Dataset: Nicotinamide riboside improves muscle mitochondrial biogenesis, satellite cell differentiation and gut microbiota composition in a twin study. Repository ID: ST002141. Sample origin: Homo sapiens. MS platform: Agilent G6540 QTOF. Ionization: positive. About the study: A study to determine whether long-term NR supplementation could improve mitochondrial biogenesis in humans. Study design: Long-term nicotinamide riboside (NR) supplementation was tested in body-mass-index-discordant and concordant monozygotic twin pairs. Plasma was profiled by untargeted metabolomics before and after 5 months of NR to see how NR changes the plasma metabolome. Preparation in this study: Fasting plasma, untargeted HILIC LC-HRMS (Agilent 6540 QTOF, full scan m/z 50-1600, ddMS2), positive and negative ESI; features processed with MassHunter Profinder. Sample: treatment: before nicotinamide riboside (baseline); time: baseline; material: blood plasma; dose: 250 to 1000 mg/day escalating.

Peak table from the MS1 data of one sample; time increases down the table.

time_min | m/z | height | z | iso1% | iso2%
3.24 | 90.935 | 5.3e2 | - | - | -
3.24 | 672.525 | 5.1e2 | - | - | -
3.24 | 181.169 | 4.5e2 | - | - | -
3.25 | 707.491 | 7.6e2 | - | - | -
3.25 | 300.201 | 5.5e2 | - | - | -
3.25 | 322.286 | 5.4e2 | - | - | -
3.25 | 585.476 | 4.4e2 | - | - | -
3.25 | 251.184 | 4.0e2 | - | - | -
3.26 | 190.912 | 1.2e3 | - | - | -
3.26 | 230.186 | 6.4e2 | - | - | -
3.26 | 391.340 | 5.5e2 | - | - | -
3.27 | 358.834 | 1.7e3 | - | - | -
3.27 | 422.302 | 1.0e3 | - | - | -
3.27 | 526.756 | 7.9e2 | - | - | -
3.27 | 142.086 | 6.0e2 | - | - | -
3.28 | 610.717 | 9.8e2 | - | - | -
3.28 | 701.407 | 9.5e2 | 1 | 65 | -
3.28 | 376.299 | 6.7e2 | - | - | -
3.28 | 466.292 | 6.5e2 | 1 | 36 | -
3.28 | 603.520 | 4.7e2 | - | - | -
3.28 | 1030.520 | 4.6e2 | - | - | -
3.30 | 1216.417 | 2.2e3 | - | - | -
3.30 | 882.571 | 1.0e3 | - | - | -
3.30 | 965.532 | 7.6e2 | - | - | -
3.30 | 183.005 | 6.4e2 | - | - | -
3.30 | 357.241 | 6.3e2 | - | - | -
3.30 | 1510.279 | 5.9e2 | - | - | -
3.30 | 1556.256 | 4.0e2 | - | - | -
3.31 | 1300.376 | 2.1e3 | 1 | 44 | -
3.31 | 503.333 | 1.8e3 | - | - | -
3.31 | 1050.492 | 1.4e3 | - | - | -
3.31 | 1218.411 | 1.2e3 | 1 | 35 | -
3.31 | 1466.299 | 1.1e3 | 1 | 51 | -
3.31 | 1005.513 | 8.6e2 | 1 | 70 | -
3.31 | 1595.242 | 7.4e2 | - | - | -
3.31 | 1132.962 | 5.7e2 | - | - | -
3.31 | 1300.875 | 4.1e2 | 2 | 227 | -
3.32 | 1046.497 | 2.4e3 | 1 | 49 | 104
3.32 | 460.767 | 2.4e3 | - | - | -
3.32 | 1130.458 | 2.1e3 | 1 | 47 | -
3.32 | 1214.417 | 1.7e3 | 1 | 65 | -
3.32 | 1552.260 | 1.6e3 | 1 | 51 | 67
3.32 | 1298.380 | 1.5e3 | 1 | 56 | -
3.32 | 473.323 | 1.2e3 | - | - | -
3.32 | 798.609 | 1.0e3 | - | - | -
3.32 | 385.269 | 9.6e2 | - | - | -
3.32 | 1385.345 | 8.7e2 | 1 | 135 | -
3.32 | 1090.469 | 8.2e2 | 1 | 66 | -
3.32 | 1258.398 | 8.0e2 | 1 | 80 | 61
3.32 | 1426.318 | 7.4e2 | - | - | -
3.32 | 1341.361 | 7.0e2 | - | - | -
3.32 | 921.558 | 6.1e2 | - | - | -
3.32 | 922.556 | 6.0e2 | - | - | -
3.32 | 1216.924 | 5.3e2 | 2 | 214 | -
3.32 | 1428.321 | 5.0e2 | 1 | 57 | -
3.32 | 1176.444 | 4.8e2 | - | - | -
3.32 | 1594.243 | 4.7e2 | - | - | -
3.32 | 1512.287 | 4.6e2 | - | - | -
3.32 | 1552.768 | 4.1e2 | 2 | 198 | -
3.33 | 374.808 | 2.3e3 | - | - | -
3.33 | 459.307 | 2.2e3 | - | - | -
3.33 | 1468.300 | 1.8e3 | 1 | 39 | 65
3.33 | 628.690 | 1.6e3 | - | - | -
3.33 | 591.385 | 1.4e3 | 1 | 30 | -
3.33 | 546.727 | 1.1e3 | - | - | -
3.33 | 966.529 | 1.1e3 | - | - | -
3.33 | 1550.262 | 9.3e2 | 1 | 73 | -
3.33 | 630.686 | 8.9e2 | - | - | -
3.33 | 1089.481 | 8.3e2 | - | - | -
3.33 | 920.549 | 4.5e2 | - | - | -
3.34 | 401.264 | 1.1e3 | - | - | -
3.34 | 445.291 | 9.8e2 | - | - | -
3.34 | 881.573 | 5.4e2 | - | - | -
3.34 | 1509.278 | 4.2e2 | - | - | -
3.35 | 547.359 | 1.4e3 | 1 | 26 | -
3.35 | 1302.375 | 1.2e3 | 1 | 33 | -
3.35 | 714.650 | 8.4e2 | - | - | -
3.35 | 294.844 | 8.0e2 | - | - | -
3.35 | 1173.437 | 7.8e2 | 1 | 92 | -
3.35 | 561.374 | 7.2e2 | - | - | -
3.35 | 1427.318 | 6.9e2 | - | - | -
3.35 | 462.766 | 6.0e2 | - | - | -
3.35 | 1511.284 | 5.1e2 | - | - | -
3.35 | 1593.243 | 4.6e2 | - | - | -
3.35 | 1172.437 | 4.4e2 | - | - | -
3.35 | 1340.359 | 4.3e2 | - | - | -
3.35 | 1173.944 | 4.3e2 | 2 | 168 | -
3.35 | 1052.492 | 4.2e2 | - | - | -
3.35 | 665.422 | 4.0e2 | - | - | -
3.35 | 797.615 | 4.0e2 | - | - | -
3.36 | 1384.338 | 2.0e3 | - | - | -
3.36 | 1382.337 | 1.1e3 | 1 | 58 | -
3.36 | 429.297 | 1.1e3 | - | - | -
3.36 | 376.806 | 1.0e3 | - | - | -
3.36 | 1257.403 | 8.1e2 | - | - | -
3.36 | 517.346 | 7.0e2 | - | - | -
3.36 | 1342.364 | 6.2e2 | 1 | 104 | -
3.36 | 605.398 | 5.5e2 | - | - | -
3.36 | 1555.261 | 5.3e2 | - | - | -
3.36 | 505.336 | 4.4e2 | - | - | -
3.36 | 126.922 | 4.2e2 | - | - | -
3.37 | 415.281 | 2.4e3 | 1 | 27 | -
3.37 | 371.255 | 1.8e3 | - | - | -
3.37 | 196.073 | 1.6e3 | - | - | -
3.37 | 489.318 | 1.3e3 | - | - | -
3.37 | 533.345 | 1.1e3 | - | - | -
3.37 | 963.535 | 8.6e2 | - | - | -
3.37 | 711.651 | 4.5e2 | - | - | -
3.38 | 156.042 | 1.7e3 | - | - | -
3.38 | 635.410 | 6.6e2 | - | - | -
3.38 | 504.337 | 5.7e2 | - | - | -
3.38 | 460.312 | 4.9e2 | - | - | -
3.38 | 621.395 | 4.7e2 | - | - | -
3.39 | 575.490 | 6.5e2 | - | - | -
3.39 | 357.239 | 6.5e2 | - | - | -
3.39 | 155.116 | 4.9e2 | - | - | -
3.40 | 189.053 | 9.5e2 | - | - | -
3.40 | 577.371 | 7.2e2 | - | - | -
3.40 | 321.130 | 4.5e2 | - | - | -
3.41 | 198.127 | 1.5e3 | - | - | -
3.41 | 922.359 | 1.3e3 | - | - | -
3.41 | 966.219 | 9.8e2 | - | - | -
3.41 | 878.502 | 9.5e2 | - | - | -
3.41 | 945.286 | 9.2e2 | - | - | -
3.41 | 1231.871 | 6.8e2 | - | - | -
3.42 | 840.641 | 2.2e3 | - | - | -
3.42 | 1010.073 | 2.0e3 | - | - | -
3.42 | 1008.071 | 2.0e3 | - | - | -
3.42 | 817.715 | 1.9e3 | - | - | -
3.42 | 376.298 | 1.9e3 | - | - | -
3.42 | 838.641 | 1.9e3 | - | - | -
3.42 | 859.569 | 1.8e3 | - | - | -
3.42 | 1004.079 | 1.4e3 | - | - | -
3.42 | 819.710 | 1.4e3 | - | - | -
3.42 | 880.498 | 1.4e3 | - | - | -
3.42 | 288.289 | 1.3e3 | - | - | -
3.42 | 382.379 | 1.3e3 | - | - | -
3.42 | 924.358 | 1.1e3 | - | - | -
3.42 | 836.645 | 1.1e3 | - | - | -
3.42 | 964.218 | 9.5e2 | - | - | -
3.42 | 943.290 | 8.8e2 | - | - | -
3.42 | 985.150 | 7.9e2 | - | - | -
3.42 | 989.144 | 7.6e2 | - | - | -
3.42 | 143.118 | 6.9e2 | - | - | -
3.42 | 962.222 | 6.8e2 | - | - | -
3.42 | 786.275 | 6.6e2 | - | - | -
3.42 | 899.435 | 6.4e2 | - | - | -
3.42 | 798.784 | 6.2e2 | - | - | -
3.42 | 1014.065 | 5.5e2 | - | - | -
3.42 | 158.154 | 5.4e2 | - | - | -
3.43 | 338.688 | 2.3e3 | - | - | -
3.43 | 1006.077 | 2.2e3 | - | - | -
3.43 | 410.624 | 1.5e3 | - | - | -
3.43 | 166.086 | 1.2e3 | - | - | -
3.43 | 558.488 | 1.1e3 | - | - | -
3.43 | 1012.072 | 1.1e3 | - | - | -
3.43 | 710.348 | 9.7e2 | - | - | -
3.43 | 987.145 | 9.5e2 | - | - | -
3.43 | 488.551 | 8.8e2 | - | - | -
3.43 | 782.283 | 7.9e2 | - | - | -
3.43 | 784.281 | 7.5e2 | - | - | -
3.43 | 632.420 | 6.6e2 | - | - | -
3.43 | 91.966 | 5.3e2 | - | - | -
3.43 | 990.111 | 4.1e2 | - | - | -
3.43 | 994.097 | 4.0e2 | - | - | -
3.43 | 378.326 | 3.9e2 | - | - | -
3.44 | 486.552 | 1.9e3 | - | - | -
3.44 | 484.555 | 1.6e3 | - | - | -
3.44 | 634.416 | 1.4e3 | - | - | -
3.44 | 55.989 | 1.3e3 | - | - | -
3.44 | 562.482 | 1.1e3 | - | - | -
3.44 | 708.350 | 9.7e2 | - | - | -
3.44 | 636.414 | 8.7e2 | - | - | -
3.44 | 482.559 | 7.6e2 | - | - | -
3.44 | 983.143 | 7.1e2 | - | - | -
3.44 | 129.101 | 6.8e2 | - | - | -
3.44 | 564.479 | 6.7e2 | - | - | -
3.44 | 712.342 | 5.9e2 | - | - | -
3.44 | 638.410 | 5.4e2 | - | - | -
3.44 | 571.457 | 5.4e2 | - | - | -
3.44 | 490.547 | 5.3e2 | - | - | -
3.44 | 706.352 | 5.3e2 | - | - | -
3.44 | 334.309 | 5.0e2 | - | - | -
3.45 | 188.826 | 2.1e3 | - | - | -
3.45 | 334.693 | 2.0e3 | - | - | -
3.45 | 560.483 | 1.4e3 | - | - | -
3.45 | 412.620 | 1.2e3 | - | - | -
3.45 | 340.684 | 9.0e2 | - | - | -
3.45 | 266.754 | 5.9e2 | - | - | -
3.45 | 425.361 | 5.7e2 | - | - | -
3.45 | 191.057 | 5.1e2 | - | - | -
3.45 | 615.486 | 4.2e2 | - | - | -
3.45 | 640.406 | 4.1e2 | - | - | -
3.46 | 556.494 | 6.5e2 | - | - | -
3.48 | 71.037 | 8.6e2 | - | - | -
3.49 | 414.619 | 7.1e2 | - | - | -
3.50 | 73.034 | 3.9e2 | - | - | -
3.52 | 694.374 | 6.0e2 | - | - | -
3.52 | 147.011 | 4.7e2 | - | - | -
3.52 | 183.065 | 4.6e2 | - | - | -
3.53 | 225.035 | 1.1e3 | - | - | -
3.53 | 468.582 | 8.4e2 | - | - | -
3.53 | 340.688 | 7.9e2 | - | - | -
3.53 | 184.046 | 7.1e2 | - | - | -
3.53 | 145.097 | 5.0e2 | - | - | -
3.53 | 297.244 | 4.9e2 | - | - | -
3.53 | 181.132 | 4.6e2 | - | - | -
3.53 | 542.434 | 4.5e2 | - | - | -
3.54 | 336.323 | 1.3e3 | 1 | 38 | -
3.54 | 366.373 | 1.1e3 | - | - | -
3.54 | 560.487 | 1.0e3 | - | - | -
3.54 | 219.069 | 5.7e2 | - | - | -
3.54 | 260.071 | 5.6e2 | - | - | -
3.54 | 994.099 | 5.6e2 | - | - | -
3.54 | 227.157 | 5.1e2 | - | - | -
3.54 | 947.286 | 4.1e2 | - | - | -
3.55 | 496.340 | 1.9e3 | - | - | -
3.55 | 264.756 | 1.8e3 | - | - | -
3.55 | 312.157 | 9.8e2 | - | - | -
3.55 | 239.149 | 9.1e2 | - | - | -
3.55 | 408.179 | 8.4e2 | - | - | -
3.55 | 1008.079 | 8.0e2 | - | - | -
3.55 | 271.972 | 7.5e2 | - | - | -
3.55 | 205.127 | 7.0e2 | - | - | -
3.55 | 469.392 | 6.7e2 | - | - | -
3.55 | 269.977 | 6.6e2 | - | - | -
3.55 | 349.950 | 6.5e2 | - | - | -
3.55 | 227.031 | 6.2e2 | - | - | -
3.55 | 243.136 | 6.1e2 | - | - | -
3.55 | 217.003 | 5.0e2 | - | - | -
3.55 | 976.127 | 4.1e2 | - | - | -
3.55 | 768.306 | 4.0e2 | - | - | -
3.56 | 283.008 | 1.8e3 | - | - | -
3.56 | 1006.077 | 9.7e2 | - | - | -
3.56 | 594.161 | 8.3e2 | - | - | -
3.56 | 189.058 | 8.1e2 | - | - | -
3.56 | 190.823 | 6.1e2 | - | - | -
3.56 | 170.855 | 5.3e2 | - | - | -
3.56 | 760.583 | 4.9e2 | - | - | -
3.56 | 987.142 | 4.9e2 | - | - | -
3.56 | 988.102 | 4.7e2 | - | - | -
3.56 | 290.109 | 4.6e2 | - | - | -
3.56 | 193.144 | 4.3e2 | - | - | -
3.56 | 178.159 | 4.2e2 | - | - | -
3.57 | 116.891 | 1.3e3 | - | - | -
3.57 | 664.458 | 1.1e3 | - | - | -
3.57 | 301.119 | 1.1e3 | - | - | -
3.57 | 990.099 | 8.4e2 | - | - | -
3.57 | 520.339 | 8.1e2 | - | - | -
3.57 | 992.099 | 8.1e2 | - | - | -
3.57 | 318.719 | 7.4e2 | - | - | -
3.57 | 364.143 | 7.4e2 | - | - | -
3.57 | 758.569 | 6.7e2 | 1 | 76 | -
3.57 | 544.510 | 6.0e2 | - | - | -
3.57 | 158.155 | 5.9e2 | - | - | -
3.57 | 322.962 | 5.8e2 | - | - | -
3.57 | 618.443 | 5.6e2 | - | - | -
3.57 | 688.522 | 5.5e2 | - | - | -
3.57 | 283.175 | 5.2e2 | - | - | -
3.57 | 308.118 | 4.8e2 | - | - | -
3.57 | 432.181 | 4.5e2 | - | - | -
3.57 | 370.878 | 4.2e2 | - | - | -
3.57 | 615.088 | 4.1e2 | - | - | -
3.58 | 337.143 | 1.9e3 | 1 | 34 | -
3.58 | 285.006 | 1.4e3 | - | - | -
3.58 | 276.196 | 1.1e3 | - | - | -
3.58 | 547.399 | 7.6e2 | - | - | -
3.58 | 266.107 | 7.1e2 | - | - | -
3.58 | 244.787 | 7.1e2 | - | - | -
3.58 | 363.312 | 6.5e2 | - | - | -
3.58 | 322.714 | 6.1e2 | - | - | -
3.58 | 320.965 | 5.5e2 | - | - | -
3.58 | 378.320 | 5.0e2 | - | - | -
3.58 | 275.094 | 3.9e2 | - | - | -
3.59 | 470.578 | 8.6e2 | - | - | -
3.59 | 391.343 | 6.9e2 | - | - | -
3.59 | 923.011 | 6.6e2 | - | - | -
3.59 | 350.112 | 6.5e2 | - | - | -
3.59 | 525.138 | 6.5e2 | - | - | -
3.59 | 262.164 | 6.5e2 | - | - | -
3.59 | 542.514 | 5.9e2 | - | - | -
3.59 | 504.206 | 5.4e2 | - | - | -
3.59 | 672.526 | 4.6e2 | - | - | -
3.59 | 422.351 | 4.1e2 | - | - | -
3.59 | 782.569 | 3.9e2 | - | - | -
3.60 | 376.297 | 1.8e3 | - | - | -
3.60 | 527.434 | 1.3e3 | - | - | -
3.60 | 212.144 | 1.2e3 | - | - | -
3.60 | 396.648 | 7.3e2 | - | - | -
3.60 | 796.783 | 6.9e2 | - | - | -
3.60 | 181.170 | 6.6e2 | - | - | -
3.60 | 798.779 | 6.4e2 | - | - | -
3.60 | 497.344 | 6.4e2 | - | - | -
3.60 | 228.087 | 5.3e2 | - | - | -
3.60 | 620.441 | 5.0e2 | - | - | -
3.60 | 234.223 | 4.9e2 | - | - | -
3.60 | 602.464 | 4.5e2 | - | - | -
3.60 | 522.356 | 4.3e2 | - | - | -
3.60 | 398.642 | 4.2e2 | - | - | -
3.60 | 794.792 | 4.1e2 | - | - | -
3.61 | 302.124 | 1.4e3 | - | - | -
3.61 | 557.444 | 7.4e2 | - | - | -
3.61 | 425.363 | 7.4e2 | - | - | -
3.61 | 346.134 | 7.0e2 | - | - | -
3.61 | 394.648 | 6.6e2 | - | - | -
3.61 | 675.677 | 6.6e2 | - | - | -
3.61 | 290.906 | 6.4e2 | - | - | -
3.61 | 546.508 | 5.4e2 | - | - | -
3.61 | 288.229 | 5.1e2 | - | - | -
3.61 | 195.184 | 4.9e2 | - | - | -
3.61 | 281.000 | 4.8e2 | - | - | -
3.61 | 506.216 | 4.7e2 | - | - | -
3.61 | 369.385 | 4.5e2 | - | - | -
3.61 | 322.134 | 4.3e2 | - | - | -
3.61 | 446.136 | 3.9e2 | - | - | -
3.62 | 122.081 | 1.1e3 | - | - | -
3.62 | 226.181 | 7.4e2 | - | - | -
3.62 | 166.086 | 7.3e2 | - | - | -
3.62 | 141.101 | 5.4e2 | - | - | -
3.62 | 237.233 | 5.2e2 | - | - | -
3.62 | 101.060 | 5.1e2 | - | - | -
3.62 | 381.340 | 4.9e2 | - | - | -
3.62 | 659.512 | 4.2e2 | - | - | -
3.62 | 115.086 | 4.0e2 | - | - | -
3.63 | 196.023 | 1.9e3 | - | - | -
3.63 | 323.053 | 1.6e3 | 1 | 25 | -
3.63 | 540.446 | 1.5e3 | - | - | -
3.63 | 320.717 | 1.1e3 | - | - | -
3.63 | 817.716 | 7.7e2 | - | - | -
3.63 | 262.251 | 6.0e2 | - | - | -
3.63 | 472.577 | 5.3e2 | - | - | -
3.63 | 538.539 | 5.0e2 | - | - | -
3.63 | 172.852 | 4.8e2 | - | - | -
3.63 | 821.708 | 4.1e2 | - | - | -
3.63 | 331.061 | 4.0e2 | - | - | -
3.64 | 124.087 | 2.2e3 | - | - | -
3.64 | 383.383 | 1.8e3 | - | - | -
3.64 | 483.408 | 1.5e3 | - | - | -
3.64 | 819.713 | 6.7e2 | - | - | -
3.64 | 277.049 | 6.1e2 | - | - | -
3.64 | 440.379 | 4.7e2 | - | - | -
3.64 | 347.313 | 4.4e2 | - | - | -
3.64 | 794.784 | 4.0e2 | - | - | -
3.65 | 139.123 | 1.4e3 | - | - | -
3.65 | 375.099 | 1.2e3 | - | - | -
3.65 | 318.717 | 7.2e2 | - | - | -
3.65 | 402.100 | 6.8e2 | - | - | -
3.65 | 181.134 | 5.4e2 | - | - | -
3.65 | 708.496 | 5.3e2 | - | - | -
3.65 | 248.783 | 5.1e2 | - | - | -
3.65 | 305.045 | 4.9e2 | - | - | -
3.65 | 392.652 | 4.6e2 | - | - | -
3.65 | 346.071 | 4.5e2 | - | - | -
3.65 | 279.029 | 4.3e2 | - | - | -
3.66 | 380.338 | 1.6e3 | - | - | -
3.66 | 227.174 | 1.2e3 | - | - | -
3.66 | 199.064 | 1.0e3 | - | - | -
3.66 | 210.161 | 5.2e2 | - | - | -
3.66 | 280.237 | 4.6e2 | - | - | -
3.66 | 746.560 | 4.0e2 | - | - | -
3.66 | 857.578 | 4.0e2 | - | - | -
3.68 | 584.473 | 1.2e3 | - | - | -
3.68 | 336.313 | 8.6e2 | - | - | -
3.68 | 111.091 | 6.2e2 | - | - | -
3.68 | 152.070 | 6.2e2 | - | - | -
3.69 | 114.065 | 7.3e2 | - | - | -
3.69 | 170.081 | 6.0e2 | - | - | -
3.69 | 114.091 | 5.6e2 | - | - | -
3.69 | 473.136 | 5.2e2 | - | - | -
3.70 | 513.419 | 8.3e2 | - | - | -
3.70 | 234.222 | 6.3e2 | - | - | -
3.70 | 300.203 | 5.6e2 | - | - | -
3.70 | 171.150 | 5.3e2 | - | - | -
3.70 | 227.211 | 4.5e2 | - | - | -
3.70 | 206.191 | 4.1e2 | - | - | -
3.71 | 273.050 | 1.4e3 | - | - | -
3.71 | 285.299 | 8.2e2 | - | - | -
3.71 | 378.328 | 7.5e2 | - | - | -
3.71 | 333.301 | 7.0e2 | - | - | -
3.71 | 246.784 | 6.7e2 | - | - | -
3.71 | 272.234 | 5.0e2 | - | - | -
3.71 | 815.713 | 4.7e2 | - | - | -
3.71 | 211.143 | 4.4e2 | - | - | -
3.71 | 344.229 | 4.3e2 | - | - | -
3.72 | 139.050 | 6.8e2 | - | - | -
3.72 | 242.222 | 6.4e2 | - | - | -
3.73 | 131.118 | 1.4e3 | - | - | -
3.73 | 428.384 | 6.8e2 | - | - | -
3.73 | 381.340 | 6.1e2 | - | - | -
3.73 | 248.780 | 5.8e2 | - | - | -
3.73 | 142.097 | 5.2e2 | - | - | -
3.73 | 645.501 | 4.2e2 | - | - | -
3.74 | 222.113 | 4.9e2 | - | - | -
3.74 | 158.118 | 4.7e2 | - | - | -
3.74 | 89.060 | 4.0e2 | - | - | -
3.75 | 350.327 | 2.0e3 | - | - | -
3.75 | 364.341 | 1.4e3 | 1 | 37 | -
3.75 | 600.468 | 1.2e3 | - | - | -
3.75 | 176.143 | 4.4e2 | - | - | -
3.76 | 512.416 | 2.2e3 | - | - | -
